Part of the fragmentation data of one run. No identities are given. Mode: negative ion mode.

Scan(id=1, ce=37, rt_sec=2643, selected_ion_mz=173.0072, masses=[64.6309,72.5551,75.0089,154.9480], heights=[24,34,1000,540])

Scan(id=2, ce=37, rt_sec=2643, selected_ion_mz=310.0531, masses=[66.0632,102.0567,174.0782,220.0811], heights=[998,1000,898,730])

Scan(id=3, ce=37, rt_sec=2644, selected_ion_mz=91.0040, masses=[53.1475,71.7199,73.0702,86.8215], heights=[471,1000,531,463])

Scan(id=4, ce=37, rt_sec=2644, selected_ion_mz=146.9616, masses=[66.9455,120.2092], heights=[1000,818])

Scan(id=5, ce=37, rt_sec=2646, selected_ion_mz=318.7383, masses=[55.1952,65.3768,72.2720,106.5232,124.9161,126.9054,318.7384], heights=[39,40,65,35,35,200,1000])

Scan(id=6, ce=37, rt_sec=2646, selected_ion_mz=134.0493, masses=[58.8965,94.0245,107.0368,134.0478], heights=[81,83,380,1000])

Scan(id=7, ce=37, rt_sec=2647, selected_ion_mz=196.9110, masses=[51.3287,62.5763,70.4088,126.9056,140.7149,155.2053,164.6909], heights=[57,47,52,1000,56,52,51])

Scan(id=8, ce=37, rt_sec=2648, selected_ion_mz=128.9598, masses=[72.3285,84.9620,105.4345], heights=[1000,784,844])

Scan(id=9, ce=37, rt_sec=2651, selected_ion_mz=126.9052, masses=[126.9054], heights=[1000])

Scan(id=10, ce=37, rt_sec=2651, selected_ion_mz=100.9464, masses=[54.4995,58.6640,61.5239,66.7392,70.3288,80.7675,88.1619,100.9464], heights=[98,80,83,101,93,88,94,1000])

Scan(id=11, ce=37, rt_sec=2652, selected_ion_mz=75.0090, masses=[72.9933,75.0090], heights=[48,1000])

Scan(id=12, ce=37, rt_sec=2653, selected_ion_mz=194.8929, masses=[126.9055,194.8932], heights=[1000,39])

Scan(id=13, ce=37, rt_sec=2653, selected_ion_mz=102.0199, masses=[59.7396,66.3883,68.8232,72.9496,80.7365,85.3317,91.7300], heights=[667,641,759,1000,668,594,686])

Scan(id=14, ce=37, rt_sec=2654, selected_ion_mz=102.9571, masses=[55.0157,57.3213,76.4525,82.0429,97.7392], heights=[1000,814,962,847,881])

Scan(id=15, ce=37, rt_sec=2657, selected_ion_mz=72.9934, masses=[72.5448], heights=[1000])

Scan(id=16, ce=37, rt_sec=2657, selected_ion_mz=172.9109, masses=[57.5378,64.8467,75.0089,100.4575,107.7423,154.9480], heights=[23,24,1000,33,26,649])

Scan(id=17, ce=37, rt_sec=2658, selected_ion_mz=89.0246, masses=[53.8374,66.7412,70.1178,89.0245], heights=[207,249,221,1000])

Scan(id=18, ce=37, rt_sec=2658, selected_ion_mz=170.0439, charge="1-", masses=[73.8105,79.2220,102.0564,138.3997,140.3466,141.9346,142.5120,153.0364], heights=[94,84,1000,87,98,85,88,91])

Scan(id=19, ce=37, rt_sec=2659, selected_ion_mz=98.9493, masses=[56.3287,57.2138,82.9544,96.3709,98.9493], heights=[21,25,27,30,1000])

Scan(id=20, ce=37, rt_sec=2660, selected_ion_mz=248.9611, masses=[50.1437,51.8433,72.6012,106.6466,112.9861,134.2115,183.7540], heights=[100,88,179,94,1000,98,99])

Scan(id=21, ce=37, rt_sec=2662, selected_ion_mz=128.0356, masses=[53.8244,56.4206,58.2043,60.6967,66.8027,72.1102,72.1137,112.2296,128.0354], heights=[143,126,124,163,138,178,245,135,1000])

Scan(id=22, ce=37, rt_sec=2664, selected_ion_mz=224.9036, masses=[126.9053,224.9038], heights=[1000,38])

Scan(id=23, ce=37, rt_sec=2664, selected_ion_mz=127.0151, masses=[126.9054,127.0500], heights=[1000,6])

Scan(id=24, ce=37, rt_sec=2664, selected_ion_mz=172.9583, masses=[75.0090,104.8740,145.9536,154.9478,172.9589], heights=[1000,25,24,520,51])

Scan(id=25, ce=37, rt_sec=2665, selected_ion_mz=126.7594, masses=[126.9054], heights=[1000])

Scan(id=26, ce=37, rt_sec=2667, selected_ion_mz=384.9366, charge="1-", masses=[50.7464,91.3073,112.9860,143.4919,258.8065,265.9121], heights=[152,219,1000,185,231,184])

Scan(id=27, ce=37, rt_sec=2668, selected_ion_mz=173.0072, masses=[75.0089,93.1193,97.9894,101.0643,104.8842,122.1523,154.9479], heights=[1000,24,25,24,25,30,498])

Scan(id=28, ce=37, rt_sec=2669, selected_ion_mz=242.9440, masses=[51.0356,118.9668,133.8296,146.9617,174.9567], heights=[45,112,52,565,1000])

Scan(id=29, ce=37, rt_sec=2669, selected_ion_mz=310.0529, masses=[71.4522,77.2570,90.6666,90.8661,93.5977,102.0563], heights=[984,860,1000,922,860,909])

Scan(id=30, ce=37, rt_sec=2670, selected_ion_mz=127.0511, masses=[126.9054,127.0493], heights=[1000,6])

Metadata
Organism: Mus musculus
Instrument: Thermo Q Exactive Plus Orbitrap
This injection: time: 60 min after glutamine; genotype: wild type; treatment: 5 mM glutamine resupply after glutamine-free medium; material: primary hepatocytes; chromatography: Other; HILICpak VT50 2D column (150 mm x 2.0 mm, 5 µm particle size, Shodex, Japan)
Dataset: GLS2KO vs WT mouse hepatocytes
